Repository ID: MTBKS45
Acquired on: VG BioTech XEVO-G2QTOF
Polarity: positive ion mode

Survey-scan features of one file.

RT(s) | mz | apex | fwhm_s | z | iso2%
782 | 187.958 | 3.0e2 | 2 | - | -
782 | 303.881 | 2.9e2 | 1 | - | -
782 | 155.992 | 2.7e2 | 1 | - | -
782 | 303.886 | 3.8e2 | 1 | - | -
782 | 154.968 | 5.8e2 | 3 | - | -
782 | 158.006 | 4.3e2 | 1 | - | -
783 | 236.940 | 2.8e2 | 2 | - | -
783 | 109.023 | 3.7e2 | 2 | - | -
783 | 183.992 | 3.4e2 | 0 | - | -
783 | 195.996 | 2.9e2 | 2 | - | -
784 | 275.888 | 2.8e2 | 2 | - | -
784 | 184.984 | 5.7e2 | 1 | - | -
784 | 193.930 | 3.6e2 | 0 | - | -
784 | 158.002 | 4.3e2 | 1 | - | -
784 | 258.887 | 6.1e2 | 2 | - | -
784 | 154.967 | 5.0e2 | 1 | - | -
784 | 187.961 | 2.9e2 | 2 | - | -
785 | 199.986 | 6.4e2 | 3 | - | -
785 | 176.972 | 3.1e2 | 2 | - | -
785 | 114.970 | 3.0e2 | 1 | - | -
785 | 137.964 | 2.8e2 | 1 | - | -
785 | 200.997 | 3.8e2 | 3 | - | -
786 | 183.983 | 2.9e2 | 1 | - | -
786 | 114.967 | 2.9e2 | 2 | - | -
786 | 137.989 | 3.0e2 | 1 | - | -
787 | 184.963 | 2.7e2 | 1 | - | -
787 | 117.935 | 2.8e2 | 2 | - | -
787 | 258.889 | 4.4e2 | 4 | - | -
788 | 158.003 | 4.7e2 | 3 | - | -
788 | 193.927 | 2.7e2 | 2 | - | -
788 | 200.993 | 3.9e2 | 1 | - | -
788 | 147.969 | 3.5e2 | 2 | - | -
788 | 176.976 | 3.0e2 | 1 | - | -
788 | 126.973 | 3.4e2 | 1 | - | -
789 | 169.979 | 4.2e2 | 1 | - | -
789 | 159.961 | 2.9e2 | 1 | - | -
789 | 110.522 | 3.1e2 | 1 | - | -
789 | 193.929 | 3.2e2 | 1 | - | -
790 | 184.989 | 3.8e2 | 1 | 1 | -
790 | 199.989 | 3.4e2 | 2 | - | -
790 | 200.999 | 3.1e2 | 1 | - | -
791 | 126.972 | 3.4e2 | 1 | - | -
791 | 154.965 | 3.8e2 | 1 | - | -
791 | 156.966 | 4.6e2 | 1 | - | -
792 | 200.996 | 3.5e2 | 1 | - | -
792 | 184.986 | 3.7e2 | 2 | - | -
792 | 158.003 | 4.2e2 | 3 | - | -
792 | 126.973 | 3.1e2 | 0 | - | -
792 | 117.938 | 2.8e2 | 1 | - | -
792 | 142.961 | 5.8e2 | 3 | - | -
792 | 171.991 | 3.8e2 | 1 | - | -
793 | 110.523 | 3.3e2 | 1 | - | -
793 | 126.969 | 2.8e2 | 1 | - | -
793 | 171.994 | 3.8e2 | 1 | - | -
794 | 126.973 | 3.9e2 | 1 | - | -
794 | 143.960 | 5.2e2 | 1 | - | -
794 | 143.963 | 4.0e2 | 1 | - | -
794 | 184.988 | 3.4e2 | 4 | - | -
795 | 143.957 | 4.1e2 | 0 | - | -
796 | 139.962 | 4.4e2 | 3 | - | -
797 | 145.931 | 3.2e2 | 2 | - | -
797 | 171.996 | 2.9e2 | 2 | - | -
797 | 154.968 | 3.3e2 | 4 | - | -
798 | 163.940 | 2.9e2 | 0 | - | -
798 | 176.973 | 3.3e2 | 0 | - | -
799 | 111.017 | 2.8e2 | 2 | - | -
799 | 182.962 | 3.8e2 | 5 | - | -
799 | 158.003 | 3.6e2 | 3 | - | -
800 | 143.959 | 4.9e2 | 2 | - | -
800 | 111.020 | 4.4e2 | 2 | - | -
800 | 163.941 | 3.7e2 | 1 | - | -
800 | 139.964 | 4.5e2 | 4 | - | -
800 | 117.934 | 2.7e2 | 2 | - | -
800 | 258.883 | 2.9e2 | 1 | - | -
801 | 142.961 | 5.5e2 | 4 | - | -
801 | 154.991 | 3.5e2 | 2 | - | -
801 | 184.986 | 4.1e2 | 1 | - | -
802 | 145.929 | 3.0e2 | 4 | - | -
802 | 154.966 | 3.0e2 | 4 | - | -
803 | 111.020 | 3.0e2 | 1 | - | -
803 | 135.945 | 3.8e2 | 2 | - | -
804 | 143.962 | 5.3e2 | 1 | - | -
804 | 176.971 | 2.8e2 | 1 | - | -
805 | 142.963 | 3.3e2 | 3 | - | -
805 | 142.959 | 3.7e2 | 1 | - | -
805 | 154.967 | 3.0e2 | 1 | - | -
805 | 128.954 | 2.9e2 | 1 | - | -
806 | 111.020 | 3.3e2 | 1 | - | -
806 | 143.959 | 4.5e2 | 2 | - | -
807 | 163.940 | 2.8e2 | 2 | - | -
808 | 143.963 | 3.7e2 | 0 | - | -
808 | 193.932 | 3.2e2 | 0 | - | -
808 | 110.020 | 5.1e2 | 1 | - | -
808 | 142.959 | 3.5e2 | 1 | - | -
808 | 111.020 | 3.5e2 | 1 | - | -
808 | 143.959 | 4.9e2 | 1 | - | -
809 | 142.962 | 3.4e2 | 1 | - | -
809 | 142.958 | 3.2e2 | 1 | - | -
810 | 182.963 | 2.9e2 | 2 | - | -
811 | 118.942 | 5.0e2 | 9 | - | -
812 | 139.963 | 3.8e2 | 1 | - | -
812 | 176.967 | 2.7e2 | 1 | - | -
812 | 145.930 | 3.1e2 | 1 | - | -
812 | 184.984 | 3.5e2 | 1 | - | -
812 | 163.940 | 3.7e2 | 3 | - | -
813 | 143.962 | 3.0e2 | 1 | - | -
813 | 118.945 | 3.8e2 | 1 | - | -
813 | 142.961 | 4.5e2 | 5 | - | -
814 | 171.148 | 3.1e2 | 1 | - | -
814 | 135.948 | 3.1e2 | 1 | - | -
814 | 146.940 | 2.9e2 | 1 | - | -
815 | 128.951 | 3.0e2 | 3 | - | -
815 | 135.946 | 4.8e2 | 3 | - | -
816 | 182.960 | 4.8e2 | 1 | - | -
816 | 117.935 | 3.0e2 | 3 | - | -
816 | 143.959 | 5.0e2 | 5 | - | -
816 | 118.945 | 4.2e2 | 1 | - | -
817 | 176.974 | 3.5e2 | 1 | - | -
818 | 135.949 | 3.0e2 | 1 | - | -
818 | 142.961 | 3.2e2 | 1 | - | -
819 | 142.958 | 2.7e2 | 2 | - | -
819 | 128.950 | 3.3e2 | 1 | - | -
819 | 145.930 | 3.2e2 | 1 | - | -
819 | 118.940 | 5.1e2 | 1 | - | -
819 | 163.940 | 3.8e2 | 3 | - | -
819 | 117.936 | 2.8e2 | 2 | - | -
820 | 176.972 | 3.4e2 | 2 | - | -
820 | 128.948 | 2.9e2 | 1 | - | -
820 | 182.964 | 2.8e2 | 1 | - | -
820 | 128.951 | 3.2e2 | 3 | - | -
821 | 143.962 | 3.1e2 | 1 | - | -
822 | 139.964 | 3.8e2 | 1 | - | -
822 | 184.986 | 3.3e2 | 1 | - | -
822 | 163.938 | 3.4e2 | 1 | - | -
823 | 145.929 | 2.7e2 | 1 | - | -
824 | 176.971 | 3.3e2 | 2 | - | -
824 | 145.930 | 2.9e2 | 2 | - | -
825 | 163.940 | 4.4e2 | 2 | - | -
825 | 176.973 | 3.2e2 | 2 | - | -
826 | 186.954 | 4.3e2 | 1 | - | -
827 | 182.962 | 2.7e2 | 2 | - | -
828 | 130.966 | 4.5e2 | 5 | - | -
828 | 113.963 | 5.6e2 | 6 | - | -
828 | 163.939 | 3.6e2 | 1 | - | -
828 | 143.962 | 3.5e2 | 1 | - | -
828 | 158.003 | 3.2e2 | 1 | - | -
828 | 118.942 | 5.9e2 | 2 | - | -
828 | 128.948 | 3.1e2 | 1 | - | -
829 | 176.972 | 3.1e2 | 1 | - | -
829 | 142.960 | 2.8e2 | 3 | - | -
830 | 128.951 | 3.5e2 | 1 | 1 | -
830 | 163.940 | 3.5e2 | 3 | - | -
831 | 143.960 | 3.8e2 | 2 | - | -
831 | 182.984 | 3.3e2 | 1 | - | -
831 | 142.961 | 2.9e2 | 2 | - | -
832 | 117.935 | 4.2e2 | 3 | - | -
834 | 145.929 | 2.8e2 | 3 | - | -
834 | 184.985 | 2.8e2 | 2 | - | -
834 | 182.986 | 3.9e2 | 1 | - | -
834 | 128.948 | 3.3e2 | 1 | - | -
835 | 118.945 | 4.0e2 | 1 | - | -
835 | 176.973 | 3.4e2 | 1 | - | -
835 | 128.950 | 3.8e2 | 2 | - | -
835 | 182.963 | 2.8e2 | 1 | - | -
836 | 118.942 | 5.8e2 | 1 | - | -
836 | 145.928 | 2.8e2 | 2 | - | -
837 | 139.963 | 2.9e2 | 0 | - | -
837 | 128.953 | 2.8e2 | 1 | - | -
837 | 142.963 | 2.7e2 | 2 | - | -
838 | 130.966 | 3.5e2 | 4 | - | -
838 | 182.986 | 3.2e2 | 1 | - | -
839 | 113.962 | 3.7e2 | 1 | - | -
839 | 139.963 | 2.8e2 | 1 | - | -
839 | 182.964 | 2.9e2 | 2 | - | -
840 | 142.959 | 2.8e2 | 1 | - | -
840 | 163.940 | 3.9e2 | 1 | - | -
840 | 182.984 | 3.2e2 | 1 | - | -
841 | 143.959 | 4.6e2 | 5 | - | -
841 | 182.985 | 2.9e2 | 1 | - | -
841 | 145.932 | 2.7e2 | 1 | - | -
842 | 118.941 | 3.4e2 | 2 | - | -
842 | 142.961 | 2.7e2 | 1 | - | -
843 | 145.929 | 3.5e2 | 4 | - | -
844 | 163.943 | 3.3e2 | 1 | - | -
845 | 176.971 | 3.5e2 | 2 | - | -
845 | 182.988 | 3.1e2 | 1 | - | -
847 | 118.943 | 4.5e2 | 4 | - | -
848 | 143.957 | 4.2e2 | 1 | - | -
848 | 163.944 | 5.1e2 | 1 | - | -
849 | 130.967 | 3.2e2 | 1 | - | -
849 | 186.957 | 6.4e2 | 15 | - | -
849 | 163.940 | 4.0e2 | 1 | - | -
851 | 117.934 | 3.2e2 | 4 | - | -
851 | 163.939 | 5.0e2 | 1 | - | -
852 | 128.951 | 3.4e2 | 1 | - | -
853 | 159.969 | 6.2e2 | 4 | - | -
853 | 130.965 | 3.8e2 | 1 | - | -
853 | 163.938 | 3.7e2 | 1 | - | -
853 | 145.929 | 2.9e2 | 3 | - | -
853 | 163.942 | 2.9e2 | 1 | - | -
